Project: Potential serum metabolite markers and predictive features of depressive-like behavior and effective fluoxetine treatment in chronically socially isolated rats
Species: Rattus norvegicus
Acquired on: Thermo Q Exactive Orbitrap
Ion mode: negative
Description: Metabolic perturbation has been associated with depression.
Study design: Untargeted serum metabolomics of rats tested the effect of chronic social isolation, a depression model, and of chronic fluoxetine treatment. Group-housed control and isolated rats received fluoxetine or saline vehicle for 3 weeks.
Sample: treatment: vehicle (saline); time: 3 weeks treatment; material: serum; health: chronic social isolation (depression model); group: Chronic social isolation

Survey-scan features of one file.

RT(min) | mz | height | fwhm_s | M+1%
14.31 | 269.0252 | 1.0e4 | 63 | -
14.31 | 711.8289 | 1.0e4 | 20 | -
14.31 | 122.8996 | 8.7e3 | 113 | -
14.31 | 173.1191 | 8.1e3 | 43 | -
14.31 | 394.8906 | 7.9e3 | 96 | -
14.31 | 134.0373 | 7.4e3 | 46 | -
14.36 | 89.0221 | 2.6e5 | 36 | -
14.36 | 83.0255 | 7.8e4 | 149 | -
14.36 | 89.0481 | 4.9e4 | 30 | -
14.36 | 112.9827 | 2.0e4 | 27 | -
14.36 | 326.9032 | 1.5e4 | 36 | -
14.36 | 162.0206 | 9.2e3 | 192 | -
14.36 | 127.0047 | 8.8e3 | 60 | -
14.36 | 282.9577 | 8.0e3 | 36 | -
14.36 | 215.0104 | 7.7e3 | 106 | -
14.42 | 227.1154 | 3.5e5 | 17 | -
14.42 | 101.0255 | 3.0e5 | 13 | -
14.42 | 89.0342 | 4.7e4 | 13 | -
14.42 | 89.0168 | 4.0e4 | 33 | -
14.42 | 250.0180 | 1.1e4 | 27 | -
14.48 | 294.1127 | 3.5e4 | 13 | -
14.48 | 89.0041 | 2.5e4 | 17 | -
14.48 | 112.9830 | 1.9e4 | 93 | -
14.48 | 126.9063 | 1.1e4 | 132 | -
14.53 | 132.8691 | 4.9e5 | 119 | -
14.53 | 146.9671 | 4.4e5 | 96 | -
14.53 | 134.8662 | 3.5e5 | 119 | -
14.53 | 118.9054 | 1.9e5 | 46 | -
14.53 | 86.0002 | 1.9e5 | 122 | -
14.53 | 116.9084 | 1.7e5 | 23 | -
14.53 | 136.8643 | 1.5e5 | 116 | -
14.53 | 66.0097 | 6.3e4 | 46 | -
14.53 | 262.9894 | 3.1e4 | 50 | -
14.53 | 138.8613 | 2.3e4 | 126 | -
14.53 | 292.9865 | 2.3e4 | 66 | -
14.53 | 360.9740 | 1.9e4 | 33 | -
14.53 | 148.9810 | 1.8e4 | 66 | -
14.53 | 208.9351 | 1.3e4 | 50 | -
14.53 | 337.0125 | 1.1e4 | 56 | -
14.53 | 235.9539 | 1.1e4 | 20 | -
14.53 | 124.0164 | 9.3e3 | 99 | -
14.53 | 256.9367 | 8.0e3 | 89 | -
14.53 | 178.8439 | 7.6e3 | 30 | -
14.59 | 61.9883 | 5.3e5 | 43 | -
14.59 | 135.9721 | 3.1e4 | 142 | -
14.59 | 217.0301 | 1.3e4 | 43 | -
14.59 | 89.0075 | 1.1e4 | 149 | -
14.59 | 238.9319 | 9.8e3 | 60 | -
14.59 | 160.0229 | 8.6e3 | 136 | -
14.59 | 306.9190 | 8.5e3 | 53 | -
14.59 | 234.9548 | 8.4e3 | 109 | -
14.59 | 176.8441 | 8.4e3 | 109 | -
14.64 | 221.9738 | 1.5e4 | 20 | -
14.70 | 224.0779 | 7.7e4 | 17 | -
14.70 | 268.1037 | 4.1e4 | 13 | -
14.70 | 214.0493 | 3.9e4 | 13 | -
14.70 | 458.2380 | 8.5e3 | 17 | -
14.70 | 172.9864 | 7.7e3 | 70 | -
14.75 | 77.0156 | 1.2e4 | 23 | -
14.81 | 66.0097 | 6.7e4 | 331 | -
14.81 | 213.9111 | 2.1e4 | 96 | -
14.81 | 94.9258 | 1.8e4 | 103 | -
14.81 | 128.0729 | 8.6e3 | 86 | -
14.86 | 61.9882 | 5.1e5 | 13 | -
14.86 | 258.1459 | 4.0e4 | 17 | -
14.86 | 188.9499 | 3.9e4 | 123 | -
14.86 | 253.1196 | 1.8e4 | 13 | -
14.86 | 324.9238 | 1.2e4 | 73 | -
14.86 | 140.0113 | 8.8e3 | 142 | -
14.86 | 82.9722 | 8.4e3 | 26 | -
14.86 | 128.0542 | 8.2e3 | 89 | -
14.92 | 201.1364 | 3.8e5 | 13 | 9
14.92 | 71.0139 | 1.0e5 | 23 | -
14.92 | 89.0156 | 4.7e4 | 20 | -
14.92 | 269.1230 | 2.4e4 | 10 | -
14.92 | 334.8796 | 8.7e3 | 46 | -
14.97 | 129.0570 | 2.7e5 | 56 | -
14.97 | 118.9054 | 1.9e5 | 17 | -
15.03 | 336.8586 | 2.7e4 | 80 | -
15.03 | 112.9387 | 2.1e4 | 13 | -
15.08 | 89.0479 | 5.2e4 | 30 | -
15.08 | 77.0156 | 1.1e4 | 23 | -
15.08 | 379.9961 | 9.2e3 | 17 | -
15.08 | 103.9531 | 8.4e3 | 43 | -
15.14 | 274.1408 | 7.3e4 | 17 | -
15.14 | 195.0893 | 5.3e4 | 13 | -
15.14 | 135.9462 | 1.4e4 | 23 | -
15.14 | 296.1222 | 1.2e4 | 17 | -
15.14 | 80.9172 | 1.0e4 | 169 | -
15.19 | 121.9453 | 2.1e4 | 106 | -
15.19 | 172.9949 | 2.0e4 | 53 | -
15.19 | 294.9532 | 1.3e4 | 56 | -
15.19 | 94.9815 | 1.1e4 | 73 | -
15.25 | 118.9054 | 1.7e5 | 17 | -
15.25 | 217.1197 | 8.8e4 | 13 | -
15.25 | 211.9140 | 2.6e4 | 99 | -
15.25 | 286.1045 | 1.4e4 | 13 | -
15.25 | 272.9585 | 9.2e3 | 36 | -
15.31 | 130.9848 | 1.3e5 | 53 | 13
15.31 | 239.0169 | 9.1e4 | 17 | -
15.31 | 221.0606 | 6.9e4 | 13 | -
15.31 | 89.0475 | 6.6e4 | 40 | -
15.31 | 146.9842 | 5.5e4 | 103 | -
15.31 | 214.1315 | 5.3e4 | 13 | -
15.31 | 203.0054 | 4.4e4 | 56 | -
15.31 | 223.1092 | 4.4e4 | 17 | -
15.31 | 157.0002 | 2.9e4 | 63 | -
15.31 | 315.1673 | 2.8e4 | 17 | -
15.31 | 243.0236 | 2.8e4 | 17 | -
15.31 | 177.0129 | 1.5e4 | 83 | -
15.31 | 175.0062 | 1.3e4 | 86 | -
15.31 | 304.9087 | 1.2e4 | 53 | -
15.31 | 362.9409 | 8.6e3 | 26 | -
15.36 | 159.9802 | 1.1e5 | 56 | 15
15.36 | 247.0308 | 7.7e4 | 17 | -
15.36 | 283.1046 | 6.4e4 | 13 | -
15.36 | 254.1122 | 4.3e4 | 13 | -
15.36 | 92.9285 | 2.5e4 | 99 | -
15.36 | 104.9550 | 2.0e4 | 119 | -
15.36 | 238.9498 | 1.7e4 | 36 | -
15.36 | 194.1396 | 1.7e4 | 13 | -
15.36 | 129.0057 | 9.8e3 | 53 | -
15.42 | 129.0570 | 2.8e5 | 23 | -
15.42 | 235.9264 | 1.3e5 | 20 | -
15.42 | 73.9707 | 9.3e4 | 232 | -
15.42 | 187.1207 | 8.9e4 | 13 | -
15.42 | 352.8534 | 2.6e4 | 20 | -
15.42 | 102.9898 | 2.0e4 | 56 | -
15.42 | 166.0630 | 1.3e4 | 23 | -
15.42 | 175.9695 | 1.0e4 | 53 | -
15.47 | 116.9084 | 1.9e5 | 23 | -
15.47 | 257.1256 | 5.8e4 | 13 | -
15.47 | 226.9663 | 3.7e4 | 53 | -
15.47 | 270.9920 | 2.8e4 | 56 | -
15.47 | 77.0155 | 1.5e4 | 16 | -
15.47 | 131.0837 | 1.4e4 | 20 | -
15.47 | 171.9874 | 1.2e4 | 40 | -
15.47 | 258.1823 | 1.1e4 | 16 | -
15.47 | 242.1149 | 1.0e4 | 16 | -
15.47 | 218.9826 | 8.4e3 | 69 | -
15.53 | 286.1883 | 4.4e4 | 16 | -
15.53 | 132.9824 | 1.6e4 | 56 | -
15.53 | 148.9507 | 1.2e4 | 53 | -
15.58 | 197.9637 | 3.4e4 | 96 | -
15.63 | 119.9482 | 6.7e4 | 99 | -
15.63 | 244.1302 | 4.8e4 | 16 | -
15.63 | 338.9795 | 1.3e4 | 60 | -
15.63 | 315.0182 | 1.2e4 | 60 | -
15.63 | 164.8918 | 1.1e4 | 113 | -
15.63 | 78.9191 | 9.3e3 | 212 | -
15.63 | 101.9820 | 8.8e3 | 66 | -
15.63 | 141.0569 | 8.4e3 | 109 | -
15.69 | 302.1468 | 1.2e5 | 13 | -
15.69 | 284.1614 | 2.1e4 | 26 | -
15.69 | 63.9925 | 8.4e3 | 142 | -
15.75 | 146.9397 | 3.5e5 | 119 | 2
15.75 | 186.1255 | 1.5e5 | 16 | -
15.75 | 352.8533 | 1.3e5 | 16 | -
15.75 | 71.0139 | 1.0e5 | 59 | -
15.75 | 207.9317 | 9.0e4 | 16 | -
15.75 | 469.7806 | 7.7e4 | 26 | -
15.75 | 178.9212 | 6.6e4 | 53 | -
15.75 | 126.8823 | 6.1e4 | 66 | -
15.75 | 189.9323 | 5.9e4 | 172 | -
15.75 | 170.8717 | 5.0e4 | 66 | -
15.75 | 233.9307 | 4.6e4 | 16 | -
15.75 | 194.9245 | 4.2e4 | 20 | -
15.75 | 145.0994 | 3.9e4 | 23 | -
15.75 | 348.8592 | 3.5e4 | 33 | -
15.75 | 180.9005 | 2.5e4 | 73 | -
15.75 | 362.8752 | 2.2e4 | 49 | -
15.75 | 180.9182 | 2.1e4 | 26 | -
15.75 | 299.9191 | 1.0e4 | 20 | -
15.75 | 130.8763 | 7.8e3 | 36 | -
15.75 | 185.0827 | 7.3e3 | 66 | -
15.80 | 164.8369 | 4.1e5 | 16 | 3
15.80 | 255.8223 | 1.8e5 | 10 | -
15.80 | 141.8691 | 1.1e5 | 13 | -
15.80 | 172.1100 | 9.5e4 | 13 | -
15.80 | 161.8767 | 9.1e4 | 13 | -
15.80 | 158.8477 | 8.2e4 | 16 | -
15.80 | 214.8806 | 6.4e4 | 13 | -
15.80 | 143.8662 | 6.3e4 | 10 | -
15.80 | 89.0023 | 5.9e4 | 16 | -
15.80 | 191.8559 | 5.9e4 | 16 | -
15.80 | 201.1251 | 5.7e4 | 13 | -
15.80 | 185.8663 | 4.0e4 | 10 | -
15.80 | 170.8342 | 3.9e4 | 16 | -
15.80 | 183.8490 | 3.5e4 | 16 | -
15.80 | 214.8976 | 3.4e4 | 26 | -
15.80 | 128.8793 | 3.3e4 | 70 | -
15.80 | 172.8686 | 3.0e4 | 40 | -
15.80 | 168.8371 | 2.8e4 | 16 | -
15.80 | 185.8460 | 2.7e4 | 13 | -
15.80 | 197.8903 | 2.5e4 | 20 | -
15.80 | 315.8332 | 2.5e4 | 10 | -
15.80 | 208.9742 | 2.2e4 | 17 | -
15.80 | 260.8731 | 1.8e4 | 13 | -
15.80 | 172.8310 | 1.7e4 | 13 | -
15.80 | 240.9112 | 1.6e4 | 23 | -
